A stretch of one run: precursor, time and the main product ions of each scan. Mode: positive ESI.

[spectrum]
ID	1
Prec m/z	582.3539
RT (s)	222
mz        Abund %
-------------------
133.0861  100
177.1132  94
89.0617   92
221.1399  61
579.3035  23
580.3029  23
199.1256  23
193.0494  20
243.1534  17
103.0396  17
580.3486  16
155.0994  16
124.0816  12
265.1654  11
571.8354  10
579.8388  10
87.0463   8
117.0941  8
134.0901  8
237.0747  7
580.8477  7
178.1134  7
309.2008  6
102.0683  6
571.3249  6
333.1830  6
212.1351  6
149.0271  6

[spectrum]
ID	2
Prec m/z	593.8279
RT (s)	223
mz        Abund %
-------------------
593.8286  100
133.0862  66
103.0402  56
89.0611   51
177.1143  50
591.3478  43
87.0453   23
193.0491  22
147.0672  19
585.3106  17
591.8487  17
582.8344  16
261.1349  16
567.3041  14
235.1156  13
232.1266  12
195.0930  12
151.0680  12
191.0887  12
239.1230  12
586.3081  11
283.1434  11
265.1638  10
590.8691  10
302.6870  10
259.1495  9
585.8170  9
188.1043  8

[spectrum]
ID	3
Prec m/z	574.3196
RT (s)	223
mz        Abund %
-------------------
103.0404  100
89.0614   53
177.1115  38
147.0665  36
133.0850  32
571.8151  20
572.3118  19
87.0453   18
184.1029  17
168.1087  16
191.0949  15
103.0766  13
571.2786  13
221.1430  13
124.0813  12
250.1413  12
195.0948  11
235.1153  10
151.0665  10
228.1311  10
572.8088  10
212.1351  9
206.1194  9
323.1708  8
545.2822  8
272.1604  7
117.0932  7
178.1152  7

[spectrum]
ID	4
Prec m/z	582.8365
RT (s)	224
mz        Abund %
-------------------
103.0400  100
133.0862  39
89.0618   39
243.1553  33
177.1137  28
151.0665  23
221.1369  22
147.0638  22
121.0837  19
302.6875  19
259.1588  18
124.0808  18
80.0549   17
103.0774  17
191.0913  17
581.3356  16
261.1311  15
117.0910  15
166.0910  13
582.8300  13
131.0729  13
207.1219  13
283.1802  12
411.2296  12
235.1186  11
352.2094  11
113.0583  11
237.0776  11

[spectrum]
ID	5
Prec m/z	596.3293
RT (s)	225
mz        Abund %
-------------------
103.0398  100
89.0617   41
594.3251  34
133.0883  29
593.8228  28
147.0654  20
87.0460   19
191.0925  18
228.1336  14
235.1179  14
221.1397  13
193.0506  11
124.0833  11
131.0706  11
234.1493  10
205.1219  9
190.1210  9
184.1023  8
177.1193  8
163.0983  8
283.1476  8
585.3017  8
250.1427  8
162.0919  8
195.0920  7
217.1064  7
103.0754  7
227.1389  7

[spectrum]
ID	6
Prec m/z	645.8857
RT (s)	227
mz        Abund %
-------------------
133.0858  100
89.0600   75
645.8912  48
177.1117  43
265.1639  25
221.1370  24
155.0984  20
643.3917  19
644.0165  18
102.0702  14
188.1045  14
637.3777  14
117.0940  13
131.0723  13
243.1500  13
146.0956  13
643.9191  12
166.0902  12
644.2557  11
199.1266  10
634.8876  10
111.0745  10
90.0633   9
124.0803  9
254.1450  8
366.7444  8
309.2023  8
113.0598  8

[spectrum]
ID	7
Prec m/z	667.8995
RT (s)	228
mz        Abund %
-------------------
667.8954  100
133.0857  80
193.0508  58
89.0609   54
177.1120  48
665.4224  46
659.3834  34
237.0769  27
659.8889  25
265.1651  22
254.1433  20
155.0999  18
665.9067  18
656.9068  17
651.3235  16
657.4044  14
665.3403  13
652.3312  13
243.1603  12
221.1397  12
149.0251  11
317.7085  11
591.2310  11
303.1537  11
87.0465   10
571.2227  9
166.0895  9
325.1366  8

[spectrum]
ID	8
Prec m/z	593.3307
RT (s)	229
mz        Abund %
-------------------
343.1658  100
344.1710  72
593.3311  56
591.3145  46
345.1748  12
468.2506  11
469.2532  9
285.1582  8
211.1237  8
225.1396  6
467.2458  6
269.1296  5
212.1278  5
466.2409  4
271.1447  4

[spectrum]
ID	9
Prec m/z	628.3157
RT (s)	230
mz        Abund %
-------------------
628.3163  100
548.3625  40
488.3393  37
281.2295  21
470.3288  21
299.2340  20
568.2908  19
397.1990  18
549.3626  13
133.0887  12
626.3282  11
569.2921  11
489.3409  10
459.3039  10
87.0454   10
625.3450  9
490.3359  9
179.0683  8
175.1442  8
607.3063  8
398.2061  8
178.0918  7
625.0536  7
103.0404  6
300.2385  6
227.1476  6
380.1983  6
530.3553  6

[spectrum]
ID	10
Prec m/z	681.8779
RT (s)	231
mz        Abund %
-------------------
681.8823  100
103.0407  75
133.0861  62
679.4037  49
679.8978  27
87.0485   27
177.1118  27
89.0614   25
235.1210  25
166.0920  21
147.0652  14
151.0679  13
678.9006  12
670.9084  12
655.8566  11
298.1922  11
221.1424  10
456.6612  10
467.1969  10
163.0942  9
400.1706  9
364.2139  9
331.1693  9
678.6644  9
478.2223  8
499.3264  8
95.0553   8
678.9517  8

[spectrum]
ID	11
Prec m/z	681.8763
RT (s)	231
mz        Abund %
-------------------
681.8789  100
679.4050  52
103.0411  43
679.9069  32
177.1156  32
89.0617   24
133.0860  20
195.0968  14
157.0883  14
673.3557  13
147.0660  13
655.3632  12
191.0886  10
217.1028  9
670.9128  9
679.3415  9
87.0457   8
178.1124  8
115.0830  8
678.3765  8
671.3959  8
200.1350  8
235.1179  8
105.0429  7
190.1196  7
403.2496  7
146.0914  7
252.1676  7

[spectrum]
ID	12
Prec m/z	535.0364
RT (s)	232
mz        Abund %
-------------------
535.0353  100
302.9884  73
348.9753  41
188.0746  26
303.9914  22
183.9517  20
301.9789  14
293.9587  13
347.9691  8
260.9767  7
533.0389  6
319.9891  6
278.9906  5
304.9841  5
349.9743  5
133.0863  4
142.0700  4
177.1139  4
300.9940  4
312.9725  4
533.2856  4
89.0604   4
232.9988  4
294.9396  4
277.9783  3
261.9836  3
201.9651  3
350.9673  3

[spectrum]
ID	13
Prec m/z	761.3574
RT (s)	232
mz        Abund %
-------------------
761.3537  100
758.9324  11
193.0535  9
759.3475  8
758.4485  7
194.0501  7
757.4199  6
759.4338  5
500.5278  5
632.2362  5
385.1910  5
135.0971  4
207.0046  4
303.1394  4
415.2580  4
675.2709  4
248.1273  4
394.2019  4
483.2923  4
674.3085  4
139.0852  4
238.0802  4
332.0936  4
477.0851  4
233.0671  4
402.1922  4
724.9888  4
122.0712  3

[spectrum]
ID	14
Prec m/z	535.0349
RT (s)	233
mz        Abund %
-------------------
535.0356  100
302.9885  51
348.9760  33
188.0745  16
301.9802  9
183.9527  8
293.9568  8
303.9906  8
201.9632  7
349.9794  7
533.0431  5
347.9680  5
319.9893  4
278.9884  4
304.9830  3
350.9739  3
260.9781  3
144.0825  2
142.0699  2
300.9926  2

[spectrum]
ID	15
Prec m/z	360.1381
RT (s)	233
mz        Abund %
-------------------
360.1380  100
283.0891  60
255.0966  17
158.0614  15
284.0890  12
316.1449  11
143.0719  10
114.0913  10
342.1270  9
157.0752  8
140.0519  8
199.0909  7
223.1260  7
176.0520  7
247.0510  6
221.1122  5
326.1493  5
300.1170  5
203.0615  4
201.0526  4
318.1226  4
174.0378  4
229.0473  4
169.0746  3
182.0824  3
213.0665  3
239.0607  3
243.0773  3

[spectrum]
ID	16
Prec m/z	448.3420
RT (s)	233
mz        Abund %
-------------------
430.3307  100
448.3395  56
431.3349  25
161.1352  11
273.2223  10
127.0752  5
128.0733  5
159.1198  5
428.3128  4

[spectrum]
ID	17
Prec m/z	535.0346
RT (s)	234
mz        Abund %
-------------------
535.0346  100
302.9882  43
348.9750  25
188.0740  17
303.9923  9
533.0433  8
301.9836  7
183.9528  6
349.9799  5
201.9646  5
293.9576  4
133.0867  4
347.9687  4
144.0835  4
319.9924  3
278.9893  3
259.9734  3
300.9844  3
177.1115  2
350.9770  2
346.9803  2
277.9783  2
294.9388  2

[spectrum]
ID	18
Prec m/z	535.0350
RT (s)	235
mz        Abund %
-------------------
535.0339  100
302.9898  58
348.9775  24
188.0746  17
183.9514  16
303.9918  16
349.9776  14
278.9897  12
301.9794  10
201.9631  9
347.9698  9
133.0856  8
293.9554  7
350.9767  6
89.0623   6
320.9956  5
177.1119  5
319.9948  5
533.2982  4
346.9807  4
272.9806  4
188.0992  4
189.0775  4
276.9295  3
300.9740  3
533.0430  3
166.0898  3
90.0589   3

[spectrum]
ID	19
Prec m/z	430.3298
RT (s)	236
mz        Abund %
-------------------
430.3295  100
428.3084  24
89.0627   16
120.0654  14
428.2598  11
125.0964  11
159.1149  11
250.1128  9
428.2111  9
337.1738  9
410.3016  9
203.9255  8
377.2439  8
348.3964  7
315.1926  7
151.0839  7
160.0557  7
187.9265  7
397.3070  7
187.1422  7
99.9908   7
210.1186  7
314.1643  7
255.2139  6
327.1938  6
350.1475  6
189.0899  6
207.9873  6

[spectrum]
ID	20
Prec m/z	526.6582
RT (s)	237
mz        Abund %
-------------------
89.0610   100
133.0861  92
177.1135  60
188.1048  46
199.1279  45
166.0900  40
124.0814  40
210.1120  35
243.1549  22
134.0920  22
144.0779  22
221.1430  19
168.1081  16
155.0986  15
265.1633  15
80.0578   14
90.0640   14
131.0717  14
195.0906  14
233.1283  14
235.7910  11
213.9760  10
206.7801  10
350.1846  10
213.7922  9
524.2766  9
232.1257  9
258.1565  9

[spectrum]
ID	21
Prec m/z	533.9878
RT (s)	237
mz        Abund %
-------------------
133.0868  100
89.0611   66
177.1142  54
302.9905  38
102.0689  35
124.0812  32
87.0459   26
348.9791  26
199.1263  23
276.1562  23
232.1330  21
188.1052  21
144.0788  19
155.1001  19
221.1388  19
210.1174  17
117.0911  17
80.0572   16
188.0745  15
146.0909  13
254.1422  12
515.2952  10
531.3559  10
531.3121  9
452.2282  8
531.2764  8
201.1160  8
108.8743  8

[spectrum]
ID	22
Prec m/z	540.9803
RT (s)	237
mz        Abund %
-------------------
133.0868  100
89.0613   73
177.1134  66
221.1359  42
199.1234  23
210.1174  18
144.0805  18
124.0818  17
540.9805  17
166.0916  17
265.1626  16
533.9977  16
539.3306  16
257.8204  15
232.1276  15
279.8284  14
535.3214  14
80.0554   13
276.1553  13
535.9822  13
254.1493  12
155.1005  12
243.1535  12
503.2751  12
533.6446  12
538.2878  12
539.2827  11
521.0058  11

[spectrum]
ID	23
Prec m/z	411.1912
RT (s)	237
mz        Abund %
-------------------
305.1516  100
287.1377  72
245.1285  40
306.1500  28
286.1348  13
288.1398  12
411.1884  12
214.1031  12
265.0775  11
409.2138  10
260.1509  10
214.1241  9
300.9924  9
200.1074  9
133.0887  9
181.0867  9
155.0993  8
196.0544  8
393.2476  8
278.1325  7
409.2879  7
177.2212  7
145.0660  7
102.0727  7
190.0917  7
169.0511  7
189.1121  6
375.1993  6

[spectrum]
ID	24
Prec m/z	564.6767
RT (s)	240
mz        Abund %
-------------------
133.0880  100
89.0609   97
177.1131  80
221.1369  44
155.1017  37
80.0557   32
124.0821  27
199.1266  23
146.0957  20
102.0690  17
562.3275  17
134.0911  16
117.0912  14
87.0447   12
265.1609  12
261.1268  11
243.1494  11
191.0875  11
103.0375  10
175.1015  9
168.1048  9
178.1166  8
217.1115  8
151.0688  8
207.1244  8
118.0912  8
155.0817  7
239.1175  7

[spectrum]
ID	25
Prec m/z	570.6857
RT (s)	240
mz        Abund %
-------------------
89.0612   100
133.0851  98
124.0826  66
221.1410  54
177.1144  40
166.0904  36
102.0714  30
103.0413  30
210.1135  28
80.0566   23
90.0651   20
567.3242  19
131.0725  17
155.0986  17
188.1045  16
309.1860  16
298.1740  15
235.1327  14
500.1006  13
217.1124  13
87.0440   12
133.9270  12
567.3867  12
272.8263  11
301.8493  11
199.1238  11
215.1259  11
121.0842  11

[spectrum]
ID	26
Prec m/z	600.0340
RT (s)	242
mz        Abund %
-------------------
177.1143  100
89.0611   67
133.0879  65
243.1564  37
199.1218  36
232.1317  32
221.1442  24
315.2055  22
146.0958  22
87.0471   19
239.1332  19
592.3524  19
134.0878  18
397.2311  18
594.0322  17
117.0927  17
290.0793  16
598.2789  16
168.1068  15
597.3746  14
401.1660  14
417.1930  14
600.0349  14
598.0840  14
191.1049  13
213.7905  13
582.2266  13
160.9957  13

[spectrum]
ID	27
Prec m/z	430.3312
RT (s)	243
mz        Abund %
-------------------
430.3272  100
428.3142  47
428.2526  21
128.0710  17
188.1072  11
415.2460  11
183.1313  10
207.0669  10
321.2414  10
233.1192  10
128.0455  10
328.1542  10
295.2158  9
98.0662   9
310.7400  9
133.0903  8
236.1399  8
146.0888  8
281.1282  8
391.2708  8
87.1001   8
274.2467  8
145.0988  7
194.1124  7
225.1376  7
273.2261  7
357.2209  7
150.9740  7

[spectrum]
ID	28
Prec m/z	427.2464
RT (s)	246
mz        Abund %
-------------------
427.2472  100
425.2569  17
128.0708  14
248.1314  8
306.1332  7
223.1495  7
255.2053  7
218.1181  7
425.3516  7
412.2228  6
237.1807  6
127.1138  5
319.0580  5
383.2101  5
203.1802  5
271.1389  5
278.1273  5
107.0487  5
177.0546  5
245.1707  5
338.1705  5
354.2269  5
161.1221  5
175.1327  5
228.1779  5
408.7453  5
131.0901  5
230.1010  5

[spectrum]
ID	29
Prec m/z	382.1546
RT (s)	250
mz        Abund %
-------------------
382.1537  100
250.1100  76
182.0496  75
194.0495  24
251.1192  9
133.0524  7
225.0514  6
325.1412  6
341.0120  6
272.1366  6
176.0770  6
346.2574  6
166.0911  5
115.9595  5
140.9835  5
183.0548  5
156.0939  5
295.1913  5
297.0956  5
133.1044  5
175.0782  5
241.0192  5
253.1059  5
313.2580  4
335.2248  4
137.0613  4
285.1846  4
295.2146  4

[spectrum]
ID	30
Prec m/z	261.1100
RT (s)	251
mz        Abund %
-------------------
261.1082  100
214.2152  17
98.9811   6
185.9824  6
88.0795   5
187.1112  5
212.0976  5
197.0144  5
96.0512   5
215.2177  5
120.0698  5
137.0321  5
172.0333  4
139.0932  4
159.0095  4
203.1440  4
242.1744  3
232.1213  3
232.1506  3
234.0280  3

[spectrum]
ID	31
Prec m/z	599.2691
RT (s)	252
mz        Abund %
-------------------
599.2700  100
133.0895  38
328.1561  14
597.3175  13
424.9525  12
407.1911  12
89.0613   11
443.2398  11
177.1133  11
580.3226  10
265.1856  9
80.0619   8
131.0766  8
257.8257  8
596.2699  8
338.8533  8
363.1172  7
515.3484  7
336.8635  7
446.2753  7
199.1272  7
254.1413  7
281.0982  7
203.0895  6
346.1750  6
539.3082  6
596.6855  6
487.9382  6

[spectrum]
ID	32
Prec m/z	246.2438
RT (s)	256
mz        Abund %
-------------------
246.2421  100
124.0904  17
234.0855  6
228.2292  6
143.1665  5
167.1431  5
140.0740  5
126.1175  5
148.1211  5
95.0892   4
97.1003   4
227.0929  3
231.1559  3
119.0837  3

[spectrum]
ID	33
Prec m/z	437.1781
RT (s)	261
mz        Abund %
-------------------
437.1776  100
235.1328  32
175.1152  25
89.0610   22
277.0893  21
435.1938  21
378.1613  17
301.1579  16
282.1785  15
377.1426  15
217.1560  14
191.1768  13
128.0725  12
116.0602  12
317.1376  12
334.1115  12
435.2726  12
176.0795  11
221.1562  11
300.1435  11
341.2138  11
325.1700  11
434.7374  11
334.2210  10
189.1608  10
237.1433  10
318.1356  10
121.1061  9

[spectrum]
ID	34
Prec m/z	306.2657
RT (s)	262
mz        Abund %
-------------------
306.2656  100
258.2466  26
214.2185  24
263.0308  12
261.0174  12
167.0998  8
290.0587  8
170.0129  8
290.1567  8
199.1625  7
203.0258  7
304.0403  7
226.0175  7
249.0690  7
154.1254  7
166.1109  7
197.0235  7
218.2157  7
107.0888  6
304.2509  6
288.2289  6
132.1013  6
217.1553  6
223.0048  6
304.2809  6
132.0760  6
207.1374  6
257.1548  6

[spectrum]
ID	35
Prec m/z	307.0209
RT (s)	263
mz        Abund %
-------------------
307.0245  100
261.0187  58
203.0261  55
219.9909  54
215.2216  25
169.1205  19
141.9798  16
104.9986  16
305.1585  16
258.2442  15
248.0411  14
109.0994  13
288.2535  12
289.1183  12
91.0570   12
97.9950   12
303.8905  11
259.1747  11
201.1086  10
217.1620  10
259.1964  10
289.1931  10
199.1723  10
141.0702  9
175.0294  9
214.2225  9
132.0967  9
225.0587  9

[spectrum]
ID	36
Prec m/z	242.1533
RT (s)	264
mz        Abund %
-------------------
242.1531  100
159.0683  23
186.0943  10
231.2202  9
130.0648  8
197.0457  7
85.1049   6
172.0867  6
133.0294  6
200.1147  6
173.0840  5
231.1169  4

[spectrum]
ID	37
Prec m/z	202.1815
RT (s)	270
mz        Abund %
-------------------
202.1798  100
174.1845  62
184.1680  21
76.9274   4
158.1203  4
95.0510   4
145.0955  4
156.1787  4
176.1964  3
155.9777  3
179.0195  3
103.9439  3

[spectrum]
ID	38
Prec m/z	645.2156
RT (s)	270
mz        Abund %
-------------------
645.2202  100
325.1186  21
643.2781  18
643.3426  17
299.1389  15
159.1266  14
299.2148  12
332.1942  12
193.0445  12
604.2461  11
475.2120  11
410.3027  11
619.3359  11
137.0649  10
199.1265  10
351.1140  10
641.0012  10
347.7193  10
384.1725  10
395.1713  10
419.2815  10
384.2749  10
642.6871  10
593.3265  9
83.0853   9
103.0511  9
287.1017  9
369.2592  9

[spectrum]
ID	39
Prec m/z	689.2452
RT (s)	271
mz        Abund %
-------------------
689.2374  100
177.1123  10
431.1938  10
202.1702  9
351.2806  8
87.0464   7
426.2073  7
225.1742  7
232.1304  7
687.1392  7
133.9677  7
188.0724  7
467.5570  7
208.0878  6
687.3423  6
428.2766  6
618.8392  6
301.1534  6
379.3288  6
197.0631  6
334.1662  6
291.1493  6
206.0787  5
370.1552  5
526.7832  5
630.3624  5
133.0845  5
215.0330  5

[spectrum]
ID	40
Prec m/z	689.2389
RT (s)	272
mz        Abund %
-------------------
689.2407  100
377.1569  12
527.2756  12
385.0783  11
626.0498  11
387.0917  11
644.0516  10
97.0585   10
490.3805  9
568.7455  9
491.1277  9
425.9080  9
451.6567  9
544.7166  9
618.7771  9
469.3431  8
642.3708  8
137.0792  8
129.0696  8
233.0669  8
368.1400  8
686.7333  8
631.7783  7
211.1258  7
307.1210  7
312.2120  7
343.1634  7
477.1340  7

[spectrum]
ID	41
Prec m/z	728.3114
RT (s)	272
mz        Abund %
-------------------
385.0899  100
728.3107  51
193.0491  44
429.1147  33
711.2830  27
133.0897  20
386.0900  17
341.0633  13
430.1247  12
726.4522  11
600.2753  10
663.1469  9
359.0889  9
725.3459  8
617.0838  8
251.1753  8
321.1456  8
381.1464  8
378.1916  7
388.1643  7
567.2441  7
220.0741  7
347.0786  7
409.9763  7
712.3574  7
724.4215  7
172.0757  7
199.1426  7

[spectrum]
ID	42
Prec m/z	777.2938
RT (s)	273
mz        Abund %
-------------------
777.2917  100
385.0850  10
429.1149  7
193.0478  7
386.0921  7
387.0945  7
774.3661  5
430.1192  4
177.1120  4
761.8643  4
375.1836  4
407.2242  4
668.1492  4
326.1347  4
382.2852  4
268.1875  3
714.4371  3
233.0857  3
636.3815  3
749.3087  3
195.0448  3
331.1642  3
756.3126  3
761.3121  3
279.2288  3
375.7480  3
433.1804  3
607.3076  3

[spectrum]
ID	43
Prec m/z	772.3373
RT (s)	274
mz        Abund %
-------------------
385.0905  100
772.3425  67
755.3119  56
429.1169  46
193.0507  25
341.0651  21
473.1432  19
359.0764  16
770.3799  14
89.0637   13
177.1103  12
427.2624  12
353.1870  12
194.0467  11
386.0938  11
262.9904  11
521.6876  11
531.2610  11
290.1129  11
649.6874  11
339.1847  10
770.4548  10
342.1729  9
318.6696  9
506.3061  9
525.3292  9
179.1031  8
768.9572  8

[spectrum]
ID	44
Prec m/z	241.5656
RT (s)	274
mz        Abund %
-------------------
190.0309  100
188.0705  62
142.0712  54
101.0055  50
185.0830  39
191.0359  28
210.0972  25
161.0720  25
75.0070   24
233.1182  23
173.0831  22
117.0721  22
168.0757  20
186.0910  20
130.0639  19
144.0743  16
163.0201  16
183.0982  16
215.1135  16
119.0150  15
198.0934  15
142.0343  14
196.0765  14
115.0789  14
223.1479  14
158.0053  12
198.2213  10

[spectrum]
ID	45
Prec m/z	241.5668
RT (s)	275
mz        Abund %
-------------------
190.0335  100
142.0691  58
188.0719  52
184.0762  29
172.0774  25
159.0700  23
120.0491  16
101.0066  14
114.0367  12
188.0495  11
142.0327  11
173.0736  10
199.0933  9
112.0216  8
178.0334  8
191.0345  8
154.0337  7
155.0639  6
162.0719  6
190.0665  6
193.0850  6
113.0323  6
141.1046  6
213.0786  6
125.0268  6
148.0323  6
200.0895  6
137.0053  5

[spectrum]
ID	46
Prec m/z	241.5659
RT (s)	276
mz        Abund %
-------------------
190.0327  100
159.0684  40
188.0735  39
191.0371  19
142.0695  19
101.0083  15
119.0165  13
120.0445  13
142.0337  12
184.0755  11
112.1096  10
123.0940  10
176.0138  9
198.0920  9
189.0697  8
177.0261  7
180.0590  7
199.1003  7
183.0991  6
173.0719  6
129.9146  6
102.0587  6
158.0586  6
161.0699  6
165.1564  6
126.9697  5
183.0647  5
179.0437  5

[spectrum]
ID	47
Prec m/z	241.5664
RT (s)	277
mz        Abund %
-------------------
190.0332  100
142.0691  71
188.0732  67
159.0678  52
173.0723  30
142.0332  26
172.0770  24
101.0055  16
161.0665  15
184.0757  15
191.0365  13
120.0459  11
185.0767  10
192.0294  10
211.0874  10
186.0870  9
224.1680  8
154.0308  8
100.0226  7
90.0374   7
160.0789  7
224.0271  7
146.0619  7
175.0764  6
187.0706  6
196.0750  6
89.0066   6
141.0654  6

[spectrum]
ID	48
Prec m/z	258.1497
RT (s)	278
mz        Abund %
-------------------
258.1490  100
159.0670  18
160.0693  11
184.0751  10
199.0959  8
183.0666  6
198.0896  6
130.0689  6
245.9588  6
239.1712  5
151.0931  5
161.0501  5
146.0643  4
175.1481  4
202.1054  4
255.1608  4
148.0657  4
115.0434  4
125.1368  3
158.0586  3
187.0487  3
149.0943  3
175.0588  3
188.1689  3
223.1481  3
241.0455  3
241.1960  3
197.1122  3

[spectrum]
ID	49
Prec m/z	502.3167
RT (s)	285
mz        Abund %
-------------------
502.3194  100
442.2915  75
271.2056  48
161.1321  24
413.2703  23
443.2922  17
500.3436  13
210.1158  11
147.1160  10
485.3189  10
487.3402  10
253.1918  10
244.1749  10
185.1311  9
197.1344  8
381.2761  8
414.2710  8
219.1351  8
323.2880  7
425.2899  7
151.0787  7
132.0794  6
459.1994  6
486.3196  6
499.2362  6
181.1222  6
192.1052  6
283.2038  6

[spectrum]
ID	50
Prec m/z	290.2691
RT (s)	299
mz        Abund %
-------------------
290.2686  100
242.2480  18
243.2497  8
84.0882   2
242.2193  1
272.2556  1
217.2036  1
199.1131  1
272.1547  1
86.0979   1
190.0933  1
156.1370  1
99.1121   1
265.9914  1
192.8879  1
244.2526  1
88.0770   1
118.0843  1
157.0822  1
288.1347  1
120.9821  1

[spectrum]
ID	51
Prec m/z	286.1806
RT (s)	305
mz        Abund %
-------------------
286.1798  100
158.0578  15
172.0818  13
196.0759  12
185.0822  11
184.0741  10
284.1562  7
182.0733  7
159.0688  7
175.0636  7
198.0907  6
267.1806  5
269.0335  5
95.0867   5
121.1049  5
149.0838  5
177.1219  5
233.0726  5
169.0581  5
96.9971   5
136.9310  5
202.0622  5
130.0648  4
209.9551  4
238.1237  4
81.0722   4
159.0492  4
183.0642  4

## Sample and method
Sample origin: Homo sapiens
Mass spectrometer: maXis
Study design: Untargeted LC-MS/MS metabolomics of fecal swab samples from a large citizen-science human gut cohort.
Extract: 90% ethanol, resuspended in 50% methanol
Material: feces
Clinical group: unhealthy (not otherwise specified)
Data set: AmericanGut3K dataset
